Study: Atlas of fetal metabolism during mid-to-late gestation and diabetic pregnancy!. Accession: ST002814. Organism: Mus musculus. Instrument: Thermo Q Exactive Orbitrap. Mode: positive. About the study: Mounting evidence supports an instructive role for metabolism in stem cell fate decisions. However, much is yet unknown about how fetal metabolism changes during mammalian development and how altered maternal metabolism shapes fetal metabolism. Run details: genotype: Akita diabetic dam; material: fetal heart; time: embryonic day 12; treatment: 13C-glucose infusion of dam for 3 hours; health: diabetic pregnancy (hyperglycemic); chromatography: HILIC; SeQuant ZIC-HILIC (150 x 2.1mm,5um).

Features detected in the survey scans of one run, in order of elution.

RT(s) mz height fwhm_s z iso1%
499 161.0918 1.8e4 19 - -
499 338.3407 1.8e4 196 - -
499 320.1353 1.7e4 72 - -
499 156.1006 1.2e4 19 - -
499 247.0919 1.2e4 19 - -
502 431.0714 1.4e5 19 - -
502 311.1156 1.2e5 19 - -
502 188.0548 1.1e5 19 - -
502 312.1190 1.0e5 19 - -
502 316.1324 1.0e5 19 1 34
502 189.0582 5.0e4 22 - -
502 476.1603 4.4e4 19 - -
502 260.0870 4.0e4 19 - -
502 176.0308 3.6e4 19 - -
502 417.0898 3.3e4 16 - -
502 190.0470 3.2e4 16 - -
502 356.0858 3.1e4 19 - -
502 314.1257 3.1e4 16 - -
502 172.0715 3.0e4 26 - -
502 288.0641 2.6e4 16 - -
502 357.1215 1.5e4 26 - -
506 360.1493 1.2e5 63 - -
506 205.0815 1.2e5 23 - -
506 563.5496 7.1e4 32 - -
506 442.1841 5.8e4 16 - -
506 281.2661 5.8e4 26 - -
506 212.1081 5.2e4 99 - -
506 212.0531 4.3e4 39 - -
506 256.0937 4.1e4 32 - -
506 519.1773 3.1e4 42 - -
506 470.1423 2.6e4 26 - -
506 292.1017 2.6e4 23 - -
506 384.0556 2.2e4 13 - -
506 445.1117 2.1e4 20 - -
506 347.0241 1.9e4 16 - -
506 143.0812 1.8e4 431 - -
506 300.3081 1.7e4 23 - -
506 118.1002 1.1e4 39 - -
509 325.0420 1.8e5 20 1 17
509 445.0595 1.2e5 16 - -
509 216.0138 8.5e4 20 - -
509 213.0397 6.5e4 16 - -
509 260.0523 5.1e4 20 - -
509 383.2163 5.1e4 405 - -
509 290.0194 5.0e4 16 - -
509 212.1145 5.0e4 35 - -
509 300.0373 4.5e4 23 - -
509 342.0686 3.9e4 16 - -
509 343.1223 3.5e4 26 - -
509 519.1252 2.9e4 13 - -
509 249.9982 2.2e4 20 - -
509 259.1128 2.2e4 26 - -
509 210.0604 1.8e4 19 - -
509 652.0499 1.8e4 16 - -
509 330.2015 1.7e4 42 - -
509 282.0269 1.5e4 16 - -
509 185.1168 1.4e4 110 - -
509 238.1793 1.4e4 130 - -
512 192.0320 1.6e5 23 1 18
512 819.1220 1.4e5 16 1 37
512 191.0658 1.2e5 20 - -
512 630.0696 1.1e5 20 1 26
512 614.1072 7.2e4 20 - -
512 184.0085 7.2e4 20 - -
512 228.1953 5.2e4 600 - -
512 195.0422 4.8e4 26 - -
512 276.1949 4.7e4 607 - -
512 114.0663 4.5e4 82 - -
512 841.1040 4.0e4 16 - -
512 628.1237 3.9e4 20 1 46
512 315.1054 3.9e4 13 - -
512 317.0638 3.8e4 29 - -
512 613.1033 3.6e4 16 - -
512 180.0863 3.4e4 29 - -
512 631.1330 3.2e4 16 - -
512 195.0162 1.9e4 13 - -
512 468.2424 1.8e4 158 - -
512 347.1659 1.3e4 20 - -
512 370.2325 1.2e4 131 - -
516 212.1278 1.8e5 80 1 7
516 212.1051 1.6e5 105 - -
516 615.1526 1.3e5 20 1 20
516 212.0119 9.2e4 62 - -
516 235.0918 6.5e4 22 - -
516 318.1287 6.2e4 115 1 33
516 262.1024 5.6e4 29 1 20
516 212.1201 2.8e4 36 - -
516 171.0048 2.7e4 16 - -
516 422.2232 2.5e4 22 - -
516 422.0343 2.4e4 16 - -
516 450.1257 2.2e4 19 - -
516 272.0869 1.9e4 13 - -
516 191.1102 1.9e4 130 - -
516 188.0314 1.7e4 13 - -
516 188.0914 1.2e4 98 - -
519 428.0354 1.3e5 23 1 16
519 749.1058 1.1e5 16 1 26
519 212.1029 9.5e4 133 - -
519 375.0428 7.8e4 13 - -
519 382.1329 5.7e4 16 - -
519 561.1957 5.4e4 22 1 47
519 212.0538 3.8e4 26 - -
519 252.1435 3.6e4 140 - -
519 175.0822 3.0e4 23 - -
519 567.2156 2.9e4 16 - -
519 142.0860 2.8e4 519 - -
519 262.0681 2.5e4 16 - -
519 611.2303 2.3e4 16 - -
519 193.1331 2.0e4 331 - -
519 142.0047 1.5e4 16 - -
522 494.0799 6.9e4 16 - -
522 158.0808 4.1e4 290 - -
522 890.1245 3.9e4 16 - -
522 422.1251 3.6e4 26 - -
522 142.0196 3.3e4 13 - -
522 516.0620 2.7e4 13 - -
522 569.0534 1.9e4 16 - -
522 225.1226 1.0e4 80 - -
525 325.0914 1.7e5 23 1 8
525 220.0031 4.5e4 33 - -
525 319.1601 3.8e4 16 - -
525 141.9805 3.8e4 30 - -
525 241.0484 3.0e4 16 - -
525 143.0232 2.0e4 23 - -
525 275.1703 1.6e4 16 - -
525 541.1626 1.5e4 16 - -
525 312.1753 1.2e4 13 - -
525 205.1180 8.9e3 20 - -
528 565.0820 1.7e5 16 1 9
528 446.0454 1.6e5 16 - -
528 268.1019 7.1e4 26 - -
528 587.0656 5.8e4 16 - -
528 706.1009 5.1e4 16 - -
528 343.0112 4.7e4 23 - -
528 204.1340 4.5e4 23 - -
528 221.0764 4.4e4 20 - -
528 466.0194 3.1e4 16 - -
528 262.0256 2.7e4 26 - -
528 156.0832 2.6e4 69 - -
528 290.1450 2.6e4 16 - -
528 312.1308 2.4e4 30 - -
528 261.1544 2.2e4 33 - -
528 245.0890 1.7e4 23 - -
528 226.1910 9.9e3 13 - -
528 368.1667 9.7e3 13 - -
532 232.1398 1.4e5 20 - -
532 349.0533 6.2e4 20 1 20
532 375.0950 5.6e4 33 - -
532 142.0083 4.9e4 26 - -
532 142.0457 4.7e4 16 - -
532 494.1317 4.6e4 23 - -
532 468.0280 3.8e4 20 - -
532 179.9819 3.2e4 30 - -
532 156.0996 3.1e4 26 - -
532 246.0484 2.8e4 26 - -
532 136.0966 2.8e4 23 - -
532 156.0698 2.5e4 43 - -
532 205.0220 2.1e4 23 - -
532 220.9989 2.0e4 26 - -
532 156.1283 1.9e4 59 - -
532 364.9931 1.9e4 20 - -
532 289.1612 1.9e4 36 - -
532 290.0838 1.9e4 17 - -
532 635.1503 1.9e4 16 - -
532 490.0719 1.8e4 17 - -
532 362.0176 1.8e4 13 - -
532 248.0869 1.8e4 17 - -
532 488.0012 1.5e4 16 - -
532 137.0455 1.5e4 13 - -
532 347.0732 1.4e4 30 - -
532 260.9917 1.4e4 20 - -
532 449.1084 1.0e4 16 - -
532 92.0709 9.4e3 271 - -
535 205.0346 8.6e4 33 - -
535 327.0080 8.1e4 26 - -
535 335.0727 5.6e4 20 - -
535 262.1386 4.1e4 23 - -
535 293.0835 2.6e4 20 - -
535 516.1147 2.5e4 20 - -
535 234.1443 2.3e4 26 - -
535 338.0753 1.7e4 23 - -
535 201.9640 1.5e4 26 - -
535 348.9902 1.3e4 14 - -
535 233.1491 1.3e4 16 - -
535 217.1543 1.3e4 20 - -
535 245.0144 1.1e4 20 - -
538 146.1649 1.6e5 36 - -
538 338.0848 1.1e5 36 1 10
538 185.9899 1.0e5 30 - -
538 161.1282 9.6e4 30 - -
538 324.0581 9.2e4 23 - -
538 184.0239 5.6e4 20 - -
538 445.1639 3.2e4 26 - -
538 183.1490 3.0e4 33 - -
538 346.0393 2.9e4 30 - -
538 156.0711 2.5e4 26 - -
538 207.9721 2.5e4 23 - -
538 543.0734 2.3e4 17 - -
538 522.2015 2.2e4 26 - -
538 465.0769 2.0e4 13 - -
